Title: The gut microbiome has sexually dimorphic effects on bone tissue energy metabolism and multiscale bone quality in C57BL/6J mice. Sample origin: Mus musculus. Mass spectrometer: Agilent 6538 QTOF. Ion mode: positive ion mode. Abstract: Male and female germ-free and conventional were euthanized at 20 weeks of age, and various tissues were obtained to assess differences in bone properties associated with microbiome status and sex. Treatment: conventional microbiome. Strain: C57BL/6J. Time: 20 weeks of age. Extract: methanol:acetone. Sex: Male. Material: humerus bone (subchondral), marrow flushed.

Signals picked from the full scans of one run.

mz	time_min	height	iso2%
692.488	1.41	2.6e6	9
664.453	1.41	9.9e5	9
685.386	1.41	1.4e5	-
683.421	1.41	3.6e4	-
678.466	1.41	3.1e4	-
720.515	1.41	2.6e4	-
669.410	1.43	1.5e6	8
488.298	1.43	2.8e4	-
319.132	1.45	3.5e4	-
333.182	1.45	3.2e4	-
287.053	1.45	1.8e4	-
289.036	1.50	7.0e4	-
750.525	1.50	5.6e4	-
722.495	1.50	3.2e4	-
174.010	1.50	2.9e4	-
629.339	1.50	2.0e4	-
421.196	1.50	1.8e4	-
708.476	1.52	8.5e5	10
729.410	1.52	1.4e5	16
124.082	1.52	1.3e5	-
727.449	1.52	5.6e4	-
739.523	1.52	2.6e4	-
736.698	1.52	1.9e4	-
713.437	1.55	1.9e6	9
781.421	1.57	1.5e4	-
386.230	1.57	1.3e4	-
869.591	1.59	6.1e4	-
465.222	1.59	2.1e4	-
840.558	1.61	9.6e4	13
861.487	1.61	2.2e4	-
391.188	1.61	1.6e4	-
363.189	1.61	1.2e4	-
532.323	1.61	1.0e4	-
771.478	1.66	6.1e4	-
766.521	1.66	2.2e4	-
795.552	1.66	1.4e4	-
752.509	1.68	5.2e5	12
773.431	1.68	8.6e4	18
173.076	1.68	2.4e4	-
893.432	1.68	1.1e4	-
757.458	1.70	1.8e6	10
825.451	1.70	2.0e4	-
758.004	1.70	1.1e4	-
100.109	1.73	8.8e3	-
437.190	1.77	4.4e4	-
537.333	1.77	1.5e4	-
435.215	1.80	1.7e4	-
245.133	1.80	1.1e4	-
217.103	1.82	5.8e5	-
509.252	1.82	2.3e4	-
810.551	1.82	1.3e4	-
838.573	1.82	1.2e4	-
430.259	1.82	8.8e3	-
884.586	1.84	3.4e4	-
796.533	1.86	2.4e5	14
815.500	1.86	5.8e4	-
869.476	1.86	1.6e4	-
801.487	1.89	1.5e6	11
825.571	1.89	1.2e5	-
817.457	1.89	4.9e4	-
819.467	1.89	8.7e3	-
363.155	1.91	3.7e4	-
412.237	1.91	1.4e4	-
123.054	1.93	1.1e5	-
203.011	1.93	3.4e4	-
197.001	1.95	1.5e5	-
284.203	1.95	4.9e4	-
239.142	1.95	4.9e4	-
912.612	1.95	4.3e4	17
385.137	1.95	1.3e4	-
429.163	1.98	2.3e4	-
479.241	1.98	1.4e4	-
414.974	1.98	1.2e4	-
868.586	2.00	1.3e5	-
137.106	2.00	1.7e4	-
218.982	2.02	6.7e4	-
859.529	2.02	5.6e4	-
407.182	2.02	5.6e4	-
135.001	2.02	3.2e4	-
553.275	2.02	2.1e4	-
870.596	2.02	1.9e4	-
882.602	2.02	9.8e3	-
354.958	2.05	1.4e4	-
485.781	2.05	1.3e4	-
845.516	2.07	1.2e6	13
434.250	2.07	1.5e5	-
913.503	2.07	1.7e4	-
845.718	2.07	1.6e4	-
286.971	2.07	1.6e4	-
270.975	2.07	1.5e4	-
261.128	2.09	2.4e6	2
124.082	2.09	6.3e5	-
956.639	2.09	1.1e4	-
928.607	2.09	1.0e4	-
153.039	2.11	4.1e4	-
110.031	2.11	2.0e4	-
797.515	2.11	1.2e4	-
283.172	2.16	1.4e4	-
371.943	2.16	9.6e3	-
523.262	2.16	8.9e3	-
